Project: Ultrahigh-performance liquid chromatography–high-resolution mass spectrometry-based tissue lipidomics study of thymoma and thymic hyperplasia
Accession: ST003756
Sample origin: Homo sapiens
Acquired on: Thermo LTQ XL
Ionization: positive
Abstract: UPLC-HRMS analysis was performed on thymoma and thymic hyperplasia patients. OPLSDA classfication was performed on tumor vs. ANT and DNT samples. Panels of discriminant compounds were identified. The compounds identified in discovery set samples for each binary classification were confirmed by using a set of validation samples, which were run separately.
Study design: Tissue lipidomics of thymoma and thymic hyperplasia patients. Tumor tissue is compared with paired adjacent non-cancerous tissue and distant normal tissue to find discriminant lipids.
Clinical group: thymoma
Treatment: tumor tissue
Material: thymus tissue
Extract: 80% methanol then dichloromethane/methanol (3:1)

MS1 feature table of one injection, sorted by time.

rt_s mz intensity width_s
403 537.505 3.7e4 11
403 755.050 2.8e4 5
403 1106.330 1.1e4 5
404 862.621 6.9e4 12
404 748.525 3.4e4 9
404 185.376 1.8e4 10
404 198.682 1.6e4 11
404 185.492 8.7e3 5
406 704.612 4.1e4 5
406 768.590 2.5e4 8
406 703.507 2.3e4 4
406 273.493 2.1e4 16
406 1146.328 1.4e4 4
406 722.588 1.3e4 6
406 812.540 8.0e3 5
407 782.483 6.1e4 12
407 196.794 3.9e4 5
407 818.602 3.4e4 13
407 784.619 2.3e4 11
407 733.593 2.1e4 5
407 198.677 2.1e4 12
407 755.552 1.8e4 8
407 783.752 1.8e4 10
407 782.844 1.5e4 4
407 183.140 1.2e4 23
407 784.418 1.0e4 9
408 782.667 7.6e4 11
408 782.444 4.4e4 10
408 783.668 3.8e4 11
408 782.898 2.0e4 7
408 783.372 1.6e4 12
408 782.234 1.6e4 12
408 783.736 1.5e4 13
408 783.867 1.3e4 5
408 782.911 1.2e4 12
408 783.935 1.0e4 9
408 788.966 9.4e3 12
408 798.597 8.8e3 11
408 189.238 8.8e3 17
408 1142.283 7.8e3 5
409 782.499 9.1e4 10
409 784.553 5.5e4 11
409 732.576 5.4e4 17
409 782.389 4.0e4 8
409 173.795 3.5e4 7
409 783.661 3.2e4 12
409 196.790 2.6e4 4
409 733.535 2.6e4 8
409 721.583 2.2e4 10
409 782.834 1.8e4 9
409 782.252 1.7e4 11
409 429.241 1.6e4 10
409 820.521 1.6e4 12
409 783.817 1.4e4 9
409 782.863 1.4e4 13
409 782.186 1.4e4 7
409 782.978 1.3e4 12
409 785.181 1.3e4 8
409 782.136 1.3e4 9
409 618.110 1.1e4 4
409 782.112 9.9e3 8
409 196.146 9.3e3 14
409 785.247 9.1e3 9
409 787.579 8.8e3 6
409 785.350 8.3e3 7
409 315.364 8.2e3 4
409 784.174 8.0e3 5
409 782.358 3.9e4 11
409 195.770 3.0e4 10
409 782.849 2.9e4 6
409 782.285 2.6e4 9
409 782.310 2.1e4 10
409 783.777 2.0e4 5
409 794.714 1.7e4 24
409 782.221 1.6e4 12
409 782.121 1.5e4 9
409 782.205 1.4e4 12
409 783.235 1.3e4 5
409 782.195 1.2e4 12
409 782.066 1.2e4 7
409 785.033 1.1e4 4
409 174.018 9.5e3 4
409 888.592 8.9e3 12
409 241.451 8.7e3 4
409 781.982 7.8e3 7
410 783.620 7.9e4 13
410 785.596 3.9e4 11
410 782.337 3.6e4 10
410 173.906 3.4e4 6
410 283.741 3.2e4 20
410 782.323 2.6e4 11
410 790.551 2.3e4 9
410 783.702 2.3e4 12
410 782.824 2.0e4 11
410 782.886 2.0e4 11
410 732.617 1.8e4 21
410 782.261 1.7e4 11
410 782.942 1.6e4 7
410 776.253 1.2e4 13
410 817.550 1.2e4 22
410 198.673 1.2e4 16
410 783.796 1.1e4 9
410 782.155 1.1e4 12
410 783.942 8.5e3 6
411 195.645 5.8e4 13
411 195.895 2.7e4 14
411 783.719 2.7e4 12
411 783.433 2.4e4 8
411 783.827 1.7e4 11
411 783.417 1.6e4 10
411 782.101 1.5e4 7
411 781.573 1.5e4 11
411 782.922 1.3e4 13
411 782.165 1.3e4 11
411 794.057 1.2e4 12
411 899.537 1.1e4 16
411 783.887 1.1e4 8
411 781.959 1.1e4 8
411 783.918 1.0e4 8
411 783.986 9.8e3 10
411 198.979 9.5e3 10
412 782.514 9.0e4 5
412 786.577 7.7e4 14
412 804.547 5.7e4 14
412 782.377 2.9e4 12
412 198.680 2.2e4 16
412 822.596 2.1e4 11
412 782.816 2.1e4 12
412 782.271 2.0e4 9
412 785.119 1.8e4 12
412 783.728 1.2e4 13
412 782.949 1.1e4 8
412 783.071 1.1e4 11
412 783.953 1.1e4 8
412 783.970 9.8e3 8
412 785.492 9.2e3 5
412 186.043 9.1e3 11
412 734.541 8.1e3 5
412 743.576 7.7e3 19
413 196.794 4.3e4 6
413 782.873 1.7e4 12
413 783.347 1.2e4 10
413 782.170 1.1e4 6
413 176.685 9.8e3 6
414 808.653 3.8e4 10
414 732.592 3.2e4 5
414 808.497 2.9e4 12
414 898.534 2.5e4 12
414 782.783 2.5e4 5
414 198.677 1.7e4 8
414 808.365 1.6e4 10
414 198.857 1.6e4 11
414 793.558 1.5e4 7
414 198.985 8.4e3 8
415 783.608 9.2e4 7
415 808.545 9.0e4 12
415 808.526 4.0e4 12
415 811.609 2.5e4 9
415 736.563 1.0e4 22
415 807.069 9.7e3 10
415 811.263 7.9e3 8
416 783.524 3.8e4 7
416 809.635 2.5e4 13
416 884.612 2.1e4 13
416 732.493 1.8e4 15
416 732.510 1.6e4 14
416 202.399 1.4e4 13
416 809.473 1.4e4 7
416 808.321 8.6e3 10
417 202.148 2.9e4 12
417 754.535 1.6e4 10
417 925.555 1.1e4 9
417 812.540 1.1e4 16
417 744.554 8.4e3 10
417 809.622 6.2e4 12
417 732.528 4.3e4 16
417 830.563 3.0e4 10
417 661.526 2.1e4 7
417 732.631 1.1e4 22
417 703.552 1.0e4 7
418 732.585 5.2e4 19
418 808.635 4.7e4 15
418 754.573 3.1e4 9
418 808.687 2.1e4 11
418 904.587 1.9e4 11
418 810.562 1.8e4 11
418 885.615 1.3e4 10
418 810.549 1.1e4 11
418 732.474 9.5e3 7
418 732.642 8.2e3 8
418 138.054 8.1e3 12
418 196.798 8.0e3 7
419 808.678 2.1e4 13
419 808.465 1.7e4 9
419 759.533 1.6e4 6
419 755.605 1.5e4 13
419 808.450 1.2e4 12
419 782.440 1.1e4 4
420 174.160 2.7e4 9
420 924.549 1.1e4 11
420 117.138 1.0e4 18
420 330.336 1.0e4 12
420 358.367 7.8e3 10
421 928.586 2.8e4 9
421 115.122 8.6e3 7
421 818.556 8.4e3 9
422 780.588 2.0e4 8
422 538.517 1.9e4 9
422 816.549 1.7e4 14
423 781.618 3.9e4 8
425 759.476 3.5e4 16
425 817.590 1.4e4 8
425 834.562 1.1e4 6
425 1158.332 1.1e4 9
425 758.025 1.0e4 4
425 680.479 8.2e3 12
426 875.538 1.7e4 20
426 816.585 1.2e4 14
426 758.054 1.1e4 7
426 774.539 7.8e3 18
427 758.424 5.1e4 14
427 758.809 2.3e4 18
427 1172.325 2.1e4 9
427 759.873 1.9e4 13
427 759.746 1.8e4 10
427 758.125 1.6e4 13
427 794.049 1.6e4 10
427 760.030 1.1e4 11
427 758.047 1.0e4 5
427 930.604 9.2e3 9
427 780.548 8.1e4 16
427 759.489 5.5e4 10
427 758.368 3.6e4 14
427 196.789 2.7e4 8
427 758.336 2.7e4 13
427 198.684 2.5e4 12
427 757.572 2.0e4 12
427 758.938 2.0e4 10
427 759.791 1.7e4 12
427 758.244 1.7e4 17
427 758.172 1.5e4 6
427 760.753 1.5e4 10
427 759.320 1.5e4 12
427 1159.840 1.4e4 6
427 760.428 1.4e4 9
427 758.213 1.4e4 5
427 759.033 1.2e4 11
427 761.207 1.0e4 6
428 759.625 7.4e4 11
428 759.642 7.0e4 11
428 762.576 6.0e4 16
428 759.665 5.1e4 12
428 761.004 2.0e4 15
428 759.156 1.5e4 12
428 758.148 1.5e4 6
428 758.164 1.4e4 6
428 761.312 1.3e4 12
428 760.308 1.1e4 10
429 759.648 4.9e4 7
429 189.770 4.4e4 12
429 759.673 4.3e4 13
429 758.880 3.7e4 12
429 759.456 3.5e4 14
429 758.308 3.2e4 8
429 874.535 3.1e4 18
429 758.252 2.9e4 12
429 189.895 2.8e4 17
429 758.869 2.5e4 16
429 758.978 2.3e4 11
429 758.928 2.3e4 12
429 1181.747 1.9e4 14
429 769.556 1.8e4 12
429 758.177 1.8e4 11
429 537.164 1.6e4 22
429 758.084 1.6e4 7
429 834.566 1.5e4 8
429 764.673 1.4e4 13
429 757.941 1.4e4 6
429 760.372 1.4e4 11
429 760.945 1.3e4 4
429 761.084 8.4e3 6
429 524.433 7.8e3 8
430 189.645 7.2e4 16
430 196.792 4.7e4 15
430 759.657 3.7e4 14
430 758.843 3.3e4 12
430 758.218 3.1e4 8
430 758.828 3.0e4 12
430 758.859 2.8e4 11
430 837.606 2.8e4 14
430 758.236 2.6e4 12
430 758.899 2.5e4 12
430 758.261 2.2e4 13
430 796.521 1.9e4 16
430 758.204 1.8e4 12
430 759.009 1.8e4 13
430 429.222 1.8e4 8
430 168.684 1.8e4 8
430 758.116 1.7e4 8
430 759.277 1.6e4 11
430 758.140 1.6e4 7
430 965.745 1.5e4 8
430 618.079 1.4e4 9
430 759.329 1.4e4 5
430 752.894 1.3e4 8
430 759.906 1.3e4 11
430 198.672 1.2e4 6
430 757.999 1.2e4 11
430 846.540 1.2e4 12
430 196.712 1.0e4 19
430 315.349 9.8e3 13
430 862.620 9.0e3 7
430 778.041 8.3e3 6
431 758.360 3.4e4 10
431 273.493 3.0e4 18
431 758.297 3.0e4 12
431 758.916 2.3e4 12
431 758.851 2.3e4 12
431 758.195 2.0e4 9
431 760.907 1.8e4 10
431 758.953 1.7e4 12
431 759.298 1.7e4 9
431 198.678 1.6e4 9
431 757.953 1.5e4 6
431 758.061 1.4e4 8
431 763.578 1.4e4 13
431 1172.341 1.3e4 14
431 760.048 1.1e4 6
431 761.156 1.0e4 5
431 196.872 9.7e3 17
432 758.451 5.5e4 18
432 758.344 3.7e4 12
432 758.818 2.6e4 15
432 198.688 2.6e4 9
432 758.282 2.5e4 11
432 758.154 2.1e4 10
432 758.227 1.9e4 9
432 821.584 1.8e4 12
432 758.906 1.6e4 8
432 758.109 1.6e4 12
432 759.930 1.4e4 9
432 198.693 1.3e4 11
432 752.540 1.3e4 15
432 760.223 1.1e4 11
432 761.033 9.5e3 10
433 758.476 5.6e4 15
433 758.385 4.3e4 15
433 758.317 3.4e4 13
433 758.268 3.4e4 15
433 758.946 2.2e4 13
433 758.187 2.2e4 15
433 759.112 1.5e4 10
433 759.843 1.3e4 11
433 758.007 1.2e4 8
433 241.439 1.1e4 12
434 758.794 3.1e4 15
434 758.352 3.1e4 16
434 759.714 2.5e4 12
434 682.558 2.2e4 13
434 758.962 1.6e4 12
434 683.560 1.6e4 5
434 742.574 1.6e4 17
434 759.251 1.5e4 12
434 758.134 1.2e4 12
434 761.246 1.2e4 4
434 192.977 1.1e4 13
434 759.142 9.6e3 8
435 784.479 2.9e4 12
435 758.218 1.5e4 7
435 784.349 9.8e3 13
435 192.855 2.3e4 11
435 759.443 2.0e4 15
435 783.070 1.2e4 14
435 737.588 1.2e4 10
435 785.678 1.2e4 6
435 192.984 1.1e4 10
435 315.355 8.5e3 6
435 807.057 8.1e3 11
436 196.148 3.8e4 13
436 785.635 3.4e4 5
436 820.581 2.5e4 13
436 784.441 2.2e4 11
436 198.690 1.7e4 4
436 690.506 1.7e4 10
436 171.352 1.5e4 8
436 171.463 1.4e4 12
436 785.455 1.3e4 6
436 1185.333 1.2e4 6
436 743.577 9.5e3 11
436 784.323 9.0e3 11
437 760.542 1.9e4 4
437 785.488 1.5e4 10
437 784.831 1.5e4 10
438 198.685 2.6e4 12
438 196.399 1.7e4 13
438 784.371 1.6e4 10
438 900.549 1.5e4 11
438 683.562 1.2e4 8
438 785.375 1.0e4 5
438 787.143 9.8e3 9
